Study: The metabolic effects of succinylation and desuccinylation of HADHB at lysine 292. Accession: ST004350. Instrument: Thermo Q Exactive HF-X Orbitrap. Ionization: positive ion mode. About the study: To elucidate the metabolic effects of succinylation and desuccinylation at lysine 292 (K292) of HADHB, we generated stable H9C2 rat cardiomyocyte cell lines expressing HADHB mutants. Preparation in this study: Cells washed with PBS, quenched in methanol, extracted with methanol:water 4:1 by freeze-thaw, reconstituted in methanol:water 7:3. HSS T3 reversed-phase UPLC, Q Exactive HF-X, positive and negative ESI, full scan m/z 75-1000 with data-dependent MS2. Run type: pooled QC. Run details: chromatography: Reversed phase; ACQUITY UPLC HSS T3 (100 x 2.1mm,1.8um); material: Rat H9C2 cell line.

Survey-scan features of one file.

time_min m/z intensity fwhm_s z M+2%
7.58 591.3853 7.5e6 5 1 13
7.58 124.0868 3.1e6 3 - -
7.58 598.4893 1.8e6 5 1 -
7.58 584.4760 7.9e5 8 1 -
7.59 547.3588 7.7e6 5 1 -
7.59 554.4658 2.7e6 5 - -
7.59 509.4035 8.4e5 5 - -
7.59 446.4127 7.6e5 20 - -
7.63 517.3687 8.5e6 5 1 6
7.63 561.3977 5.2e6 5 1 6
7.63 605.4250 2.5e6 5 1 9
7.63 540.4489 1.2e6 8 1 -
7.63 465.3788 1.2e6 5 1 -
7.63 649.4514 1.2e6 5 1 -
7.63 510.4353 1.1e6 5 1 -
7.64 473.3427 1.0e7 5 1 6
7.64 385.2933 4.1e6 5 1 3
7.64 503.3344 2.3e6 5 1 -
7.64 577.3743 1.8e6 5 - -
7.64 496.4190 1.5e6 5 1 -
7.64 394.3521 8.7e5 5 1 -
7.64 341.2651 8.5e5 6 1 -
7.66 429.3174 8.4e6 6 1 4
7.66 124.0868 7.4e6 2 - -
7.66 443.3356 4.3e6 5 1 -
7.66 533.3440 2.8e6 5 1 11
7.66 363.3090 2.4e6 7 - -
7.66 452.3961 1.5e6 6 1 -
7.66 408.3676 1.4e6 5 - -
7.66 621.3978 1.1e6 6 - -
7.67 438.3774 3.9e6 6 1 -
7.67 489.3175 2.5e6 5 1 12
7.67 445.2879 1.5e6 5 1 10
7.67 421.3505 7.3e5 5 1 -
7.68 445.4072 2.4e6 19 - -
7.68 355.2821 1.4e6 5 1 -
7.68 333.2992 9.4e5 5 1 -
7.69 703.5745 3.5e6 30 - -
7.72 936.6771 8.7e5 5 1 21
7.73 892.6526 1.9e6 5 1 16
7.75 869.5614 1.3e6 5 1 25
7.75 897.6108 7.7e5 5 - -
7.75 87.0921 7.5e5 11 - -
7.76 163.0983 4.9e6 3 - -
7.76 848.6283 3.9e6 5 1 15
7.76 85.0765 2.9e6 3 1 -
7.76 98.0715 2.8e6 3 - -
7.76 825.5309 2.4e6 5 1 15
7.76 88.0762 2.2e6 3 - -
7.76 853.5855 1.9e6 5 1 -
7.76 114.0664 1.7e6 3 - -
7.76 150.1027 1.6e6 3 - -
7.76 95.0608 1.3e6 3 - -
7.76 80.0500 1.2e6 3 - -
7.76 89.0713 9.9e5 4 - -
7.76 110.0717 9.9e5 5 - -
7.76 116.0711 9.6e5 3 - -
7.76 335.2792 8.9e5 5 - -
7.76 154.0976 8.2e5 4 - -
7.76 114.0917 7.8e5 5 - -
7.76 87.0445 7.4e5 3 - -
7.77 804.6010 6.7e6 5 1 -
7.77 809.5565 3.1e6 4 - -
7.78 765.5342 5.0e6 5 1 11
7.78 781.4986 2.6e6 5 - -
7.78 744.5878 8.9e5 8 - -
7.80 721.5072 7.2e6 5 1 -
7.80 738.4859 1.2e6 5 - -
7.81 693.4553 4.2e6 5 1 13
7.82 677.4849 8.3e6 5 1 10
7.82 649.4252 6.1e6 6 1 15
7.82 656.5285 1.3e6 5 1 -
7.83 786.5944 2.8e6 17 - -
7.83 612.5071 2.0e6 5 1 -
7.83 598.4894 1.1e6 5 1 -
7.85 605.4008 7.9e6 6 1 14
7.85 606.4017 2.4e6 6 1 9
7.87 619.4404 2.4e6 5 - -
7.87 635.4072 7.5e5 5 - -
7.88 575.4130 5.9e6 5 1 8
7.88 547.3588 1.5e6 5 1 -
7.88 499.3582 1.1e6 4 1 -
7.90 561.3760 5.6e6 6 1 13
7.91 487.3600 4.8e6 5 1 4
7.91 568.4765 1.0e6 6 1 -
7.91 401.2860 1.0e6 20 1 -
7.93 517.3486 2.4e6 5 1 10
7.93 457.3480 1.1e6 7 1 -
7.93 524.4527 8.4e5 6 1 -
7.95 496.4184 7.7e6 5 1 5
7.96 413.3246 1.0e6 6 1 -
8.00 950.6957 9.8e5 5 1 -
8.00 902.7160 7.7e5 14 - -
8.01 113.0711 6.0e6 3 - -
8.01 140.0820 5.3e6 3 - -
8.01 83.0609 4.4e6 2 1 -
8.01 85.0402 3.5e6 4 - -
8.01 130.0500 3.4e6 4 - -
8.01 112.0507 2.0e6 4 - -
8.01 88.0762 1.7e6 3 - -
8.01 150.1028 1.6e6 3 - -
8.01 114.0664 1.4e6 3 - -
8.01 163.0975 1.1e6 3 - -
8.01 95.0607 1.0e6 3 - -
8.01 122.0713 8.7e5 4 - -
8.01 94.0657 8.4e5 3 - -
8.01 335.2781 8.3e5 3 - -
8.02 906.6738 2.1e6 6 1 30
8.02 911.6309 1.0e6 6 - -
8.02 927.6026 8.0e5 5 1 23
8.04 862.6403 4.0e6 6 1 17
8.04 867.5978 2.3e6 5 1 14
8.04 883.5759 1.6e6 5 1 22
8.05 818.6237 7.5e6 5 1 14
8.05 823.5741 4.6e6 5 1 12
8.05 839.5463 2.3e6 5 1 18
8.06 795.5259 2.7e6 5 1 19
8.07 779.5483 6.5e6 5 1 15
8.09 735.5208 8.8e6 5 1 9
8.09 97.0763 5.2e6 50 - -
8.09 751.4949 2.9e6 6 1 19
8.09 786.6055 2.5e6 5 - -
8.09 111.0918 1.8e6 53 1 -
8.09 85.0765 1.3e6 22 - -
8.09 721.5047 1.1e6 6 - -
8.10 707.4756 4.2e6 5 1 15
8.10 677.4850 1.4e6 7 - -
8.10 714.5691 9.8e5 5 1 -
8.11 644.5227 1.5e6 6 1 -
8.13 663.4432 4.9e6 6 1 16
8.13 670.5450 1.0e6 6 1 -
8.21 598.4886 5.9e6 7 1 8
8.21 619.4154 2.1e6 7 1 14
8.26 559.4180 7.5e6 7 1 6
8.28 554.4655 4.6e6 8 1 8
8.29 575.3903 1.3e6 8 1 16
8.32 708.5179 7.4e5 14 - -
8.35 925.6486 1.1e6 5 1 -
8.35 964.7107 7.5e5 5 1 15
8.37 786.6050 1.9e6 31 - -
8.37 920.6807 1.7e6 6 1 18
8.38 876.6651 2.8e6 6 1 16
8.38 881.6184 2.1e6 5 1 13
8.39 897.5969 1.1e6 5 1 25
8.41 832.6318 4.0e6 7 1 -
8.41 760.5895 4.0e6 6 - -
8.41 837.5895 3.4e6 5 1 9
8.41 853.5588 1.5e6 5 1 22
8.41 730.5750 9.3e5 6 - -
8.41 735.5114 7.8e5 5 - -
8.42 788.6104 6.8e6 7 1 11
8.42 793.5661 4.3e6 5 1 11
8.42 686.5380 1.6e6 6 1 9
8.42 809.5254 1.6e6 5 - -
8.44 744.5817 7.6e6 7 1 -
8.44 749.5420 6.6e6 6 1 11
8.44 765.5104 2.7e6 6 1 17
8.44 642.5157 2.6e6 8 1 9
8.44 647.4742 2.5e6 6 - -
8.44 663.4409 1.0e6 4 - -
8.48 721.4865 4.0e6 6 1 16
8.55 786.5941 2.0e6 6 - -
8.56 677.4566 3.3e6 8 1 14
8.60 612.5063 7.3e6 12 1 9
8.61 663.4932 9.6e5 8 - -
8.64 633.4343 5.0e6 7 1 13
8.64 413.2660 1.5e6 3 1 -
8.64 429.2409 1.1e6 4 1 12
8.72 934.7089 2.4e6 4 - -
8.72 536.4307 1.1e6 4 - -
8.74 717.5948 9.0e6 4 - -
8.74 772.5164 8.3e6 4 - -
8.74 753.5699 8.0e6 4 - -
8.74 813.6835 7.3e6 4 - -
8.74 702.5510 6.4e6 7 - -
8.74 689.5612 5.9e6 6 - -
8.74 834.5910 5.8e6 4 - -
8.74 79.9902 5.2e6 2 - -
8.74 729.5865 5.2e6 4 - -
8.74 194.1175 4.6e6 3 - -
8.74 836.6151 4.3e6 4 - -
8.74 675.5401 4.0e6 7 - -
8.74 775.5354 3.8e6 6 - -
8.74 793.5605 3.7e6 3 - -
8.74 101.0715 3.5e6 4 - -
8.74 738.5431 3.4e6 5 - -
8.74 729.5142 2.6e6 4 - -
8.74 85.0765 1.2e6 6 - -
8.75 466.3290 8.2e6 5 - -
8.75 701.5640 7.7e6 6 - -
8.75 730.5312 7.0e6 5 1 -
8.75 776.5541 6.8e6 6 1 -
8.75 772.5861 6.3e6 4 1 -
8.75 357.2605 5.5e6 4 - -
8.75 429.2398 4.7e6 3 - -
8.75 144.9823 3.9e6 11 - -
8.75 716.5625 3.4e6 7 - -
8.75 663.4516 3.3e6 4 - -
8.75 811.6774 2.8e6 7 - -
8.75 502.2939 2.7e6 7 - -
8.75 721.5593 2.4e6 7 - -
8.75 78.1734 2.4e6 6 - -
8.75 252.0193 2.4e6 19 - -
8.75 626.5176 2.3e6 3 - -
8.75 445.4073 1.5e6 5 - -
8.75 78.1759 1.5e6 5 - -
8.76 157.9881 1.0e7 4 - -
8.76 133.0330 9.4e6 4 - -
8.76 98.0142 9.2e6 5 - -
8.76 130.5333 9.0e6 6 - -
8.76 184.0732 9.0e6 7 - -
8.76 207.0179 8.9e6 3 - -
8.76 183.0104 8.8e6 3 - -
8.76 180.0449 8.4e6 4 - -
8.76 401.7666 8.1e6 4 - -
8.76 99.5125 8.1e6 5 - -
8.76 478.3288 7.8e6 4 - -
8.76 164.0665 7.7e6 3 - -
8.76 154.0050 7.7e6 4 - -
8.76 391.7776 7.4e6 4 1 -
8.76 121.0234 7.3e6 4 - -
8.76 140.9857 6.8e6 3 - -
8.76 102.5325 5.2e6 3 - -
8.76 240.0278 5.1e6 4 - -
8.76 114.5584 5.0e6 4 - -
8.76 385.7527 4.8e6 3 - -
8.76 313.2359 4.8e6 8 - -
8.76 115.9645 4.6e6 3 - -
8.76 399.2648 4.4e6 2 - -
8.76 82.0229 4.3e6 4 - -
8.76 393.7390 4.3e6 5 2 -
8.76 157.9753 4.1e6 4 - -
8.76 92.5037 4.0e6 4 - -
8.76 195.0316 3.9e6 4 - -
8.76 205.0171 3.7e6 4 - -
8.76 99.5317 3.5e6 4 - -
8.76 100.5103 3.5e6 3 - -
8.76 143.9811 3.4e6 2 - -
8.76 406.7470 3.3e6 4 - -
8.76 185.0215 3.2e6 3 - -
8.76 344.2624 3.0e6 7 - -
8.76 402.7342 2.8e6 7 - -
8.76 341.3056 2.8e6 4 - -
8.76 134.5297 2.7e6 4 - -
8.76 438.2986 2.6e6 7 - -
8.76 417.3412 2.5e6 3 - -
8.76 464.3143 2.4e6 7 - -
8.76 98.9617 2.4e6 4 - -
8.76 274.0916 2.2e6 4 - -
8.76 160.9839 2.1e6 13 - -
8.76 209.0136 2.1e6 4 - -
8.76 690.5507 2.0e6 7 - -
8.76 242.0232 1.8e6 4 - -
8.76 604.3228 1.7e6 4 - -
8.76 159.9702 1.6e6 5 - -
8.76 106.0503 1.5e6 7 - -
8.76 407.3865 1.4e6 5 - -
8.77 118.0472 9.6e6 10 - -
8.77 153.9933 7.6e6 7 - -
8.77 725.5347 6.1e6 4 - -
8.77 198.0172 5.8e6 5 - -
8.77 242.2839 5.7e6 6 - -
8.77 358.3680 5.6e6 7 - -
8.77 270.3158 4.5e6 7 - -
8.77 398.7610 4.2e6 4 - -
8.77 480.3093 3.2e6 4 - -
8.77 237.9444 3.1e6 20 - -
8.77 420.7618 2.9e6 6 - -
8.77 396.3314 2.9e6 16 - -
8.77 524.2978 2.8e6 7 - -
8.77 748.5856 2.7e6 4 - -
8.77 496.3412 2.6e6 4 - -
8.77 774.5372 2.6e6 9 - -
8.77 278.9712 2.5e6 16 - -
8.77 433.3357 2.4e6 4 - -
8.77 412.7765 2.4e6 4 - -
8.77 284.2955 2.1e6 19 - -
8.77 84.5077 2.1e6 7 - -
8.77 528.3087 2.0e6 4 - -
8.77 731.5452 1.8e6 7 - -
8.77 171.0763 1.7e6 9 - -
8.77 154.9785 1.7e6 3 - -
8.77 769.5630 1.7e6 7 - -
8.77 506.3610 1.6e6 5 - -
8.77 145.1335 1.5e6 10 - -
8.77 605.8247 1.4e6 4 - -
8.79 84.0642 6.7e6 57 - -
8.79 90.0554 6.7e6 29 - -
8.79 720.5486 4.5e6 5 - -
8.79 718.5828 4.1e6 6 1 -
8.79 522.3566 3.7e6 5 - -
8.79 774.6025 3.3e6 7 - -
8.79 343.2862 3.0e6 6 - -
8.79 408.2562 2.2e6 6 - -
8.79 728.5594 2.2e6 4 - -
8.79 381.7404 2.2e6 3 - -
8.79 394.7473 2.1e6 4 - -
8.79 389.7285 1.7e6 4 - -
8.79 676.5394 1.7e6 4 - -
8.79 835.6031 1.5e6 7 - -
8.80 735.5751 8.8e6 7 1 -
8.80 137.5297 3.4e6 32 - -
8.80 111.5373 1.5e6 11 - -
8.80 153.0771 1.3e6 12 - -
8.80 94.5028 1.3e6 5 - -
8.81 84.0449 7.6e6 22 - -
8.81 115.0159 4.2e6 7 - -
8.81 116.0155 2.5e6 10 - -
8.81 102.5096 2.3e6 4 - -
8.81 93.5043 1.9e6 10 - -
8.81 171.5184 1.9e6 13 - -
8.81 149.5055 1.8e6 19 - -
8.82 204.9948 6.6e6 17 - -
8.82 118.0653 1.6e6 29 - -
8.82 348.0704 1.6e6 15 - -
8.84 206.9921 3.8e6 14 - -
8.84 338.3423 2.4e6 22 - -
8.84 208.9908 2.3e6 13 - -
8.84 292.2565 1.2e6 15 - -
8.84 186.1182 9.6e5 50 - -
8.84 274.2744 8.4e5 3 - -
8.85 150.5055 2.9e6 22 - -
8.85 150.0051 1.8e6 22 - -
8.86 147.0309 3.5e6 25 - -
8.86 217.9793 1.4e6 10 - -
8.86 137.0375 1.2e6 24 - -
8.86 102.1280 1.1e6 5 - -
8.86 238.9525 1.0e6 5 - -
8.87 130.4921 6.5e6 43 - -
8.87 165.9828 4.9e6 33 - -
8.87 166.0861 3.3e6 20 - -
8.87 236.9568 3.0e6 28 - -
8.87 110.0289 2.4e6 6 - -
8.87 228.1956 1.2e6 12 - -
8.89 110.0111 2.3e6 7 - -
8.89 197.0182 1.2e6 7 - -
8.89 99.0446 1.0e6 7 - -
8.89 113.0712 8.6e5 4 - -
8.90 140.0109 1.0e7 31 - -
8.90 86.0605 3.3e6 26 - -
8.90 218.9847 2.6e6 30 - -
8.90 115.0868 1.7e6 33 - -
8.90 160.0104 1.4e6 13 - -
8.91 352.3067 3.9e6 26 - -
8.92 308.2788 2.5e6 45 - -
8.92 753.6125 1.6e6 7 - -
8.92 357.9317 1.3e6 23 - -
8.92 166.9546 9.4e5 7 - -
8.94 591.9812 5.3e6 22 - -
8.94 193.0062 2.0e6 28 - -
8.94 549.9731 1.8e6 4 - -
8.94 519.1418 1.3e6 10 - -
8.94 297.9267 8.7e5 6 - -
8.96 129.1386 3.3e6 45 - -
8.96 139.4970 2.7e6 13 - -
8.96 112.1125 2.7e6 29 - -
8.96 307.5101 2.2e6 14 - -
8.96 194.0217 1.5e6 22 - -
8.96 109.9790 8.3e5 5 - -
8.97 110.0284 4.8e6 11 - -
8.97 364.4797 4.3e6 22 - -
8.97 171.9927 1.4e6 16 - -
8.97 136.0759 1.1e6 9 - -
8.97 270.9334 9.0e5 7 - -
8.99 84.0813 7.3e6 22 - -
8.99 85.0891 1.2e6 8 - -
9.01 549.9662 1.7e6 19 - -
9.01 241.0018 1.0e6 16 - -
9.02 97.5148 6.7e6 31 - -
9.02 332.9340 2.2e6 32 - -
9.02 119.0254 1.9e6 22 - -
9.02 98.5156 1.2e6 6 - -
9.02 251.0471 9.4e5 4 - -
9.04 102.1155 2.6e6 13 - -
9.04 199.9753 1.8e6 23 - -
9.04 761.5816 1.6e6 7 - -
9.04 188.0491 1.5e6 33 - -
9.04 93.6023 1.2e6 13 - -
9.04 138.9968 1.1e6 17 - -
9.04 97.5341 8.8e5 8 - -
9.05 90.0091 6.1e6 22 - -
9.05 110.0291 5.1e6 12 - -
9.05 329.9350 2.3e6 27 - -
9.05 197.0182 2.2e6 14 - -
9.05 129.9926 1.5e6 20 - -
9.06 793.5426 3.0e6 6 - -
9.06 126.5348 1.5e6 26 - -
9.07 686.2003 8.6e5 4 - -
9.07 239.0110 8.2e5 4 - -
9.09 88.5095 6.9e6 30 - -
9.09 370.9625 3.0e6 22 - -
9.09 77.9992 2.6e6 27 - -
9.09 107.5176 1.4e6 16 - -
9.09 612.1813 1.3e6 24 - -
9.09 113.9594 1.0e6 4 - -
9.09 353.3095 9.1e5 5 - -
9.09 132.5366 8.6e5 7 - -
9.10 80.0500 9.3e6 22 - -
9.10 155.9937 7.7e6 28 - -
9.10 169.9777 7.4e6 40 - -
